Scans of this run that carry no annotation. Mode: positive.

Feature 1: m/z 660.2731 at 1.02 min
(97.0287 15) (115.0410 6) (152.0521 6) (200.1304 7) (218.1373 10) (229.0690 7) (246.1339 100) (247.1400 18) (264.1434 9) (642.2693 8)

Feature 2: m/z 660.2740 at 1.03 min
(97.0289 9) (152.0583 6) (200.1293 15) (218.1400 15) (228.1226 10) (229.0755 10) (246.1335 100) (247.1385 12) (264.1436 12) (378.1782 7)

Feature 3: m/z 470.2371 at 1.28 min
(152.0565 91) (173.0514 64) (187.1049 100) (197.1067 87) (212.0986 94) (225.0485 63) (244.1281 66) (263.1034 68) (356.1649 67) (427.2420 77)

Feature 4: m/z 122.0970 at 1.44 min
(77.0377 37) (78.0416 8) (79.0547 49) (91.0549 12) (95.0484 4) (96.9972 11) (103.0539 66) (105.0424 8) (105.0702 100) (106.0732 9)

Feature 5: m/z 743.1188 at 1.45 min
(105.0723 40) (122.0971 37) (201.1250 6) (326.0076 7) (470.6654 7) (477.9897 9) (489.1420 6) (622.0298 100) (623.0215 8) (684.8091 8)

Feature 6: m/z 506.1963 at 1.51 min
(86.0584 42) (114.0743 23) (143.0829 24) (171.0762 15) (201.1315 16) (216.1268 16) (242.1127 53) (315.7589 16) (318.1320 100) (328.1871 14)

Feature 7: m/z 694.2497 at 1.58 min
(112.0553 11) (115.0379 11) (162.0919 9) (183.0632 13) (244.1029 15) (262.1111 9) (280.1165 100) (281.1206 16) (494.2256 8) (604.1722 10)

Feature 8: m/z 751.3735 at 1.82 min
(244.1629 12) (269.1109 12) (301.1879 12) (301.2198 16) (352.1556 18) (369.0776 13) (450.1158 12) (526.2968 14) (651.5355 13) (751.3666 100)

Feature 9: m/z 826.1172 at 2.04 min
(146.0604 5) (188.0712 31) (189.0732 8) (205.0976 17) (206.1014 3) (568.4861 3) (622.0272 100) (623.0279 20) (625.0275 4) (753.7703 3)

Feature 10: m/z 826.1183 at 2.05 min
(118.0713 2) (146.0577 4) (188.0712 20) (189.0719 3) (205.0981 10) (206.1004 2) (227.0818 3) (622.0287 100) (623.0261 10) (624.0364 3)

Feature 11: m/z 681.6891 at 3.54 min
(86.0977 54) (156.0759 73) (159.0930 43) (183.1501 72) (187.1073 100) (211.1482 48) (215.1048 44) (287.1218 54) (506.2566 47) (564.8046 47)

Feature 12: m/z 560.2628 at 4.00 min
(84.0857 2) (115.0881 2) (120.0808 2) (129.1052 2) (335.6851 2) (364.1926 1) (453.6576 1) (485.2644 2) (558.2445 2) (560.2630 100)

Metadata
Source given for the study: multiple bacteria species
Instrument: maXis
Sample: extract: methanol; material: bacterial culture; method: polar C18 reverse phase, positive ESI, maXis Q-ToF; medium: fecal culture medium with bile salts; time: 72 h anaerobic incubation; strain: Porphyromonas sp. KLE1280
Data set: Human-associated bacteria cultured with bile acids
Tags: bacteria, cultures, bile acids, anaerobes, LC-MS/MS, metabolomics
